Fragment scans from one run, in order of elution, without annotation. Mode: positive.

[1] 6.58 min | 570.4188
strong (>30%): 69.896 233.076 251.143 273.183 321.241 522.339 567.355 567.396 568.351 568.398

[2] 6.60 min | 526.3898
strong (>30%): 149.104 163.113 260.166 313.221 331.231 387.251 413.261 523.346 524.305 524.353

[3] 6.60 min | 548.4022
strong (>30%): 545.341 546.349
medium (5-30%): 227.116 251.122 267.117 311.255 313.283 455.411 459.357 513.356

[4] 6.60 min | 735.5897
strong (>30%): 211.094 249.113 267.123 365.191 437.215 517.315 533.351 732.429 733.449 733.463

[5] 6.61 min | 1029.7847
strong (>30%): 297.220 411.228 435.327 443.311 479.250 513.226 531.358 1025.610 1026.580 1027.611

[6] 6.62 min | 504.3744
strong (>30%): 163.069 189.092 221.134 233.111 273.182 293.209 501.320 501.369 502.315 502.368

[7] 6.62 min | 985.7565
strong (>30%): 183.116 397.188 397.194 519.355 533.303 599.327 981.560 982.611 983.590 983.632

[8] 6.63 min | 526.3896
strong (>30%): 193.158 274.183 329.206 342.273 387.254 413.273 469.289 523.334 523.374 524.339

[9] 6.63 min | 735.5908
strong (>30%): 227.130 235.133 391.250 437.215 731.458 732.456 733.469
medium (5-30%): 137.132 545.357 615.407

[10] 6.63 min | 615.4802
strong (>30%): 135.076 215.106 267.156 269.179 317.171 319.207 321.224 453.050 612.396 613.421

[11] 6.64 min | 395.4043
strong (>30%): 91.055 95.084 105.071 117.068 133.104 145.101 159.118 161.135 173.134 227.179

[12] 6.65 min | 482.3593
strong (>30%): 95.100 127.077 163.157 249.121 449.348 461.444 465.340 479.294 480.298 480.339

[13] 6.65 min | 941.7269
strong (>30%): 330.255 405.300 416.914 427.205 465.230 499.397 615.415 834.557 938.558 939.562

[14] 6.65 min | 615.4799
strong (>30%): 125.097 135.120 145.898 159.119 181.154 217.197 317.173 360.231 415.277 613.411

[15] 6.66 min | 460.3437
strong (>30%): 135.046 147.046 163.151 217.153 285.247 436.690 441.312 457.307 457.357 458.336

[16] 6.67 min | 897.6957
strong (>30%): 139.073 285.138 343.186 419.244 427.208 428.207 490.389 860.597 893.614 895.593

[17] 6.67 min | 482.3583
strong (>30%): 206.086 219.217 279.232 279.275 359.692 367.286 449.296 463.309 479.340 480.350

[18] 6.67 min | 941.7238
strong (>30%): 193.123 267.115 401.257 427.214 521.367 523.333 756.507 875.556 938.583 939.525

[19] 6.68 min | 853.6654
strong (>30%): 166.122 175.111 227.137 277.179 427.203 741.411 849.487 851.468 851.532 851.541

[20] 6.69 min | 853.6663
strong (>30%): 167.108 227.134 278.093 293.211 367.245 849.566 851.456 851.561 851.573 851.620

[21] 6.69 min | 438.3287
strong (>30%): 109.100 147.112 193.163 217.150 241.213 419.308 435.299 435.351 436.295 436.311

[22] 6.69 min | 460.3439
strong (>30%): 110.106 121.103 141.100 153.087 203.186 416.363 442.275 453.283 457.290 457.361

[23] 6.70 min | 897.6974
strong (>30%): 165.137 227.132 337.105 350.213 422.270 811.538 893.617 894.537 895.520 895.568

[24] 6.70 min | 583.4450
strong (>30%): 125.101 167.108 283.162 482.263 581.320 581.388 581.394
medium (5-30%): 137.162 284.208 375.293

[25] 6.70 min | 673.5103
strong (>30%): 107.086 123.078 181.121 234.104 387.147 669.433 670.835 671.370 671.411 671.459

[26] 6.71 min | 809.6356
strong (>30%): 184.074
medium (5-30%): 166.063 205.088 228.133 279.175 311.137 497.366 806.506 806.549 807.507

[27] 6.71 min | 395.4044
strong (>30%): 105.071 117.070 119.085 133.101 145.102 159.118 161.133 173.134
medium (5-30%): 185.129 199.153

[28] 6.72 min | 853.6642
strong (>30%): 153.069 183.922 280.173 303.196 513.306 541.342 667.424 849.602 851.502 851.541

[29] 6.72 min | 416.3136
strong (>30%): 120.062 131.090 212.148 217.082 359.296 365.363 377.744 413.305 413.334 414.322

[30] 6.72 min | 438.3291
strong (>30%): 123.956 163.081 207.172 213.113 216.184 285.262 326.115 435.283 435.300 436.313

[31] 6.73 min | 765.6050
strong (>30%): 95.080 689.464 761.459 763.510

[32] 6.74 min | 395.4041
strong (>30%): 105.069 119.085 121.102 131.086 145.103 157.104 159.117 173.133 199.146
medium (5-30%): 129.068

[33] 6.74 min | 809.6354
strong (>30%): 184.075 465.340 527.342 805.534 806.535 807.472 807.536
medium (5-30%): 195.231 353.148 719.431

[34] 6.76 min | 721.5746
strong (>30%): 717.415 717.472 719.439 719.527

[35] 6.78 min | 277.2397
strong (>30%): 134.061 150.055 151.062 166.086
medium (5-30%): 70.952 132.024 133.059 147.154 152.068 153.074

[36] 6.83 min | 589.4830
strong (>30%): 411.361 412.365
medium (5-30%): 105.072 119.096 145.102 157.105 317.172 413.370 587.387
weak (<5%): 121.100

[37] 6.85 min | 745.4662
strong (>30%): 384.192
medium (5-30%): 272.068 385.196 386.197
weak (<5%): 234.084 273.069 291.109 355.262 429.257 745.472

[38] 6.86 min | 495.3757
strong (>30%): 413.324 493.316
medium (5-30%): 59.998 119.099 123.118 159.089 395.384 399.344 414.329 492.336

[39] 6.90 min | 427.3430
strong (>30%): 425.287
weak (<5%): 86.942 95.049 133.108 157.111 193.078 197.795 214.136 363.124 378.869

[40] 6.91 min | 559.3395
strong (>30%): 142.937 261.148 347.245 439.338 557.333
medium (5-30%): 319.224 351.295 440.340 480.335 557.376

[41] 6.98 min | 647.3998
strong (>30%): 142.938 227.134 239.087 305.165 349.153 527.395 567.385 643.432 644.435 645.424

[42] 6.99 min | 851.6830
strong (>30%): 109.100 367.286 370.292 463.304 465.332 501.366 506.341 527.300 565.334 849.560

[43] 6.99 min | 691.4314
strong (>30%): 121.100 571.417 689.462
medium (5-30%): 142.936 303.219 317.168 572.419 573.426 687.412 688.483

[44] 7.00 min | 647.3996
strong (>30%): 230.081 239.086 319.182 351.178 352.211 527.388 528.395 533.345 644.438 645.447

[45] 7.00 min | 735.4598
strong (>30%): 119.087 142.941 149.090 195.062 591.400 615.444 615.551 617.451 732.467 733.463

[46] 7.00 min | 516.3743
strong (>30%): 398.277 513.352 514.355
medium (5-30%): 177.082 311.242 313.206 313.273 321.239 372.256 514.154

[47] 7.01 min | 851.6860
strong (>30%): 228.136 333.166 349.194 381.191 397.264 617.471 781.411 847.559 849.492 849.540

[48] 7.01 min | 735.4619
strong (>30%): 142.937 365.127 365.194 421.256 556.463 615.445 616.440 631.440 731.465 733.457

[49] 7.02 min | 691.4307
strong (>30%): 571.418 689.447
medium (5-30%): 142.937 283.113 381.209 389.237 401.169 515.337 572.421 673.491

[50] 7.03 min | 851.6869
strong (>30%): 125.096 265.201 289.212 361.164 365.145 417.296 589.438 679.457 780.539 849.554

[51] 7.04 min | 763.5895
strong (>30%): 153.096 171.124 184.074 277.142 365.141 409.261 599.372 759.500 760.511 761.522

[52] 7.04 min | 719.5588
strong (>30%): 280.806 285.282 361.251 401.237 463.254 491.336 505.359 543.297 716.478 717.472

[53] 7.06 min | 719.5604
strong (>30%): 305.160 348.255 417.224 419.238 423.236 463.252 477.313 705.435 716.461 717.473

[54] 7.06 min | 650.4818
strong (>30%): 161.142 283.263 307.144 325.219 465.348 613.455 647.443 647.922 648.118 648.433

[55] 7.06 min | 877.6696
strong (>30%): 395.226 451.289 465.323 477.341 479.340 503.203 595.328 874.554 874.594 875.573

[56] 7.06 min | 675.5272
strong (>30%): 203.119 257.190 277.181 317.164 347.253 419.227 538.414 616.389 672.431 673.442

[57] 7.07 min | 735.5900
strong (>30%): 313.210 347.252 677.460 731.453 731.494 732.478 733.356 733.458 733.478 733.491

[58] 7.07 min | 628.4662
strong (>30%): 233.176 302.219 320.202 333.167 345.193 347.255 423.322 593.472 625.412 626.390

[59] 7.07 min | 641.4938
strong (>30%): 135.120 203.170 217.209 227.126 606.388 606.891 634.531 638.427 639.292 639.423

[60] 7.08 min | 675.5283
strong (>30%): 214.163 289.185 347.264 348.264 365.138 419.225 436.304 531.368 672.426 673.448

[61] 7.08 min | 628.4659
strong (>30%): 233.181 249.159 283.265 333.167 347.260 425.345 447.287 625.396 625.430 626.402

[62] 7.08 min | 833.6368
strong (>30%): 163.153 184.076 431.211 447.250 467.319 551.310 815.567 829.543 830.548 831.531

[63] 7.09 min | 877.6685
strong (>30%): 54.031 377.312 449.208 477.311 579.351 852.741 873.496 873.572 874.537 875.579

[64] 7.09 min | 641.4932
strong (>30%): 331.222 345.202 394.191 606.396 606.893 607.401 607.892 638.404 638.437 639.419

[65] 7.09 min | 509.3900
strong (>30%): 121.099 144.131 181.029 248.234 275.129 283.083 283.264 285.195 507.332 507.362

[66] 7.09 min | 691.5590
strong (>30%): 305.217 688.474 689.457
medium (5-30%): 171.103 193.075 200.101 365.135 389.295 392.235 629.410

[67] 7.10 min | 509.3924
strong (>30%): 197.079 265.138 275.113 313.143 313.274 381.287 430.400 472.448 495.332 507.335

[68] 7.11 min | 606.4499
strong (>30%): 603.437 604.429
medium (5-30%): 119.085 261.108 283.268 305.169 324.165 402.301 589.404 603.501

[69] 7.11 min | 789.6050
strong (>30%): 507.273 785.536 786.051 786.566 787.055 787.531
medium (5-30%): 165.088 184.075 195.000 477.282

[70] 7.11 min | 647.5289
strong (>30%): 281.139 334.176 644.439 645.432
medium (5-30%): 111.076 271.081 307.273 323.145 345.196 608.416

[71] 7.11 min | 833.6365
strong (>30%): 184.074 239.129 335.176 349.198 449.316 573.485 719.489 829.541 831.509 831.548

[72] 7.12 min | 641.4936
strong (>30%): 199.147 365.133 606.892 638.420 639.452
medium (5-30%): 211.092 257.144 345.201 451.357 553.367

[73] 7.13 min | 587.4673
strong (>30%): 584.382 584.884 585.383
medium (5-30%): 203.103 261.151 315.153 331.177 421.255 584.783 585.884

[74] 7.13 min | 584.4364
strong (>30%): 107.084 199.087 227.134 243.861 251.238 254.123 317.180 581.330 581.397 582.859

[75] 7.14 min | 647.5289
strong (>30%): 104.109 107.087 178.113 305.157 347.276 405.210 463.304 645.374 645.436 645.495

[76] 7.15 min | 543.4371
strong (>30%): 287.153 512.965 540.354 540.857 541.370 541.409
medium (5-30%): 157.088 229.129 237.160 499.312

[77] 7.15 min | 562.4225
strong (>30%): 559.417 560.422
medium (5-30%): 275.272 359.216 443.312 495.338 559.360
weak (<5%): 226.949 261.148 377.252

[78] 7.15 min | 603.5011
strong (>30%): 201.123 246.147 256.135 274.142 292.156 317.186 349.168 430.217 542.343 601.400

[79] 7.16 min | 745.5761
strong (>30%): 225.086 241.170 242.140 401.293 403.256 419.242 463.254 660.442 741.488 743.497

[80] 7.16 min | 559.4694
strong (>30%): 261.152 301.213 302.213 557.396
medium (5-30%): 117.069 163.074 178.172 203.135 329.186 556.393

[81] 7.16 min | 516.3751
strong (>30%): 174.125 175.110 202.121 248.127 257.250 266.143 404.199 456.313 457.313 514.368

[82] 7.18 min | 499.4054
strong (>30%): 421.332 496.374 497.295 497.357
medium (5-30%): 107.085 133.110 373.274 381.279 457.311 479.349

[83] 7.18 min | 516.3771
strong (>30%): 202.123 239.241 248.132 249.127 257.249 266.140 363.227 404.209 455.305 456.310

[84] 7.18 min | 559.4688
strong (>30%): 233.077 301.211 347.257 557.349 557.394
medium (5-30%): 107.087 121.101 219.061 261.146 289.105

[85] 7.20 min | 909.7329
strong (>30%): 184.891 190.129 233.080 411.318 481.357 529.365 906.577 906.623 907.574 907.617

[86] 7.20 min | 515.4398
strong (>30%): 213.109 248.125 257.246 275.158 325.273 404.206 456.308 457.323 509.436 513.367

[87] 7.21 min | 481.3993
strong (>30%): 94.082 203.142 204.187 292.308 398.315 450.236 464.374 478.385 479.264 479.326

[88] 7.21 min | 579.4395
strong (>30%): 267.121 577.410
medium (5-30%): 268.123 301.212 313.268 335.188 463.300 538.372 576.431 577.531

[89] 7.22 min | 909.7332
strong (>30%): 177.112 323.267 493.353 521.330 521.347 571.321 816.986 894.247 906.588 907.613

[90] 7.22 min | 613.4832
strong (>30%): 317.171
medium (5-30%): 166.074 175.151 244.233 318.179 319.213 378.266 425.342 427.350 611.433

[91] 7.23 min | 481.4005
strong (>30%): 90.985 99.047 123.083 129.974 131.083 226.958 227.194 339.311 360.209 479.340

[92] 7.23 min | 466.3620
strong (>30%): 407.330 463.337 464.344
medium (5-30%): 109.105 125.092 211.112 293.223 297.272 406.184 459.230

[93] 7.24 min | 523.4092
strong (>30%): 209.077 211.096 313.274 521.348
medium (5-30%): 124.119 212.104 239.250 257.246 267.121 503.323

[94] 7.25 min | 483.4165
strong (>30%): 171.102 481.359
medium (5-30%): 49.910 172.101 174.094 174.134 195.127 227.123 229.162 407.885

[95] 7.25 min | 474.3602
strong (>30%): 161.134 247.132 257.230 319.218 471.369 472.367
medium (5-30%): 91.061 306.149 421.290 428.286

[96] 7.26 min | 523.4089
strong (>30%): 209.078 211.095 313.273 521.348
medium (5-30%): 120.012 209.155 210.076 212.094 268.120 314.272

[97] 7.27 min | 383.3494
strong (>30%): 99.073 105.069 145.010 151.017 159.122 169.026 172.987 177.999 187.978 273.786

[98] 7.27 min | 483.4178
strong (>30%): 481.355
medium (5-30%): 125.094 143.115 171.106 172.126 199.109 227.129 259.160 294.860 449.384

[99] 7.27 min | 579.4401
strong (>30%): 161.132 313.271 323.155 546.345 577.408
medium (5-30%): 105.073 107.087 257.163 265.101 267.119

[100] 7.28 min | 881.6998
strong (>30%): 161.096 225.125 313.279 383.311 401.236 465.333 523.356 529.273 878.570 879.591

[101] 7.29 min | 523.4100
strong (>30%): 521.344
medium (5-30%): 209.079 211.095 267.119 313.273
weak (<5%): 95.088 125.100 212.104 268.122 314.277

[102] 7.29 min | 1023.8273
strong (>30%): 523.361
medium (5-30%): 521.346 522.348 524.364 525.366
weak (<5%): 211.094

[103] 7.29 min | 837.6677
strong (>30%): 337.096 403.191 521.345 523.359 833.558 835.532
medium (5-30%): 184.077 421.263 521.380 524.363

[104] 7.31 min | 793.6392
strong (>30%): 169.049 445.261 487.293 493.312 495.266 611.451 675.406 790.582 791.511 791.536

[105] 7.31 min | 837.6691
strong (>30%): 111.943 367.196 401.280 523.350 524.353 545.347 833.558 834.535 835.532 835.577

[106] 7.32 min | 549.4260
strong (>30%): 211.097 234.079 267.113 339.288 547.360 547.420
medium (5-30%): 209.246 322.171 340.293 482.380

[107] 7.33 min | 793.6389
strong (>30%): 291.122 307.153 361.198 393.229 394.150 395.201 433.275 790.474 791.501 791.542

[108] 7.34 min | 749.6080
strong (>30%): 420.245 467.348 499.307 693.442 745.464 745.495 745.554 746.518 747.493 747.512

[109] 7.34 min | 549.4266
strong (>30%): 211.095 547.363
medium (5-30%): 92.049 107.010 161.109 267.123 293.042 313.284 339.285 526.072

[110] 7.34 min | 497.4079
strong (>30%): 381.273 382.277 495.362
medium (5-30%): 107.082 133.103 183.100 313.273 380.252 439.316 495.840

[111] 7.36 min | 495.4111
strong (>30%): 381.277 382.279 423.289 439.323
medium (5-30%): 134.110 183.111 201.146 239.122 480.361 493.340

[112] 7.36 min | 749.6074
strong (>30%): 181.090 233.075 275.133 352.181 419.241 485.255 495.356 747.471 747.504 747.556

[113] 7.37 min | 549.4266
strong (>30%): 547.363
medium (5-30%): 50.007 94.121 153.096 209.071 212.098 234.996 267.116 267.170 282.237

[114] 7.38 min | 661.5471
strong (>30%): 159.116 351.215 593.442 599.375 659.449
medium (5-30%): 252.881 398.208 408.248 561.370 641.387

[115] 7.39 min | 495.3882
strong (>30%): 171.109 339.291 381.274 439.318 492.352 493.350
medium (5-30%): 249.143 399.286 457.395 471.274

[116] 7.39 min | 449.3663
strong (>30%): 68.099 111.083 123.118 162.163 209.135 227.131 261.265 323.249 422.050 447.296

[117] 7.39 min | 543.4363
strong (>30%): 101.038 106.885 149.139 211.031 251.125 290.143 421.658 485.384 541.381 541.440

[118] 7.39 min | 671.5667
strong (>30%): 90.983 184.210 271.281 361.211 361.239 401.230 402.231 419.243 669.453 669.505

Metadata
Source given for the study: LapTop
Instrument: maXis
Study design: 47 runs from 96-well plate positions, measured on a maXis instrument.
Dataset: LapTop v2
Repository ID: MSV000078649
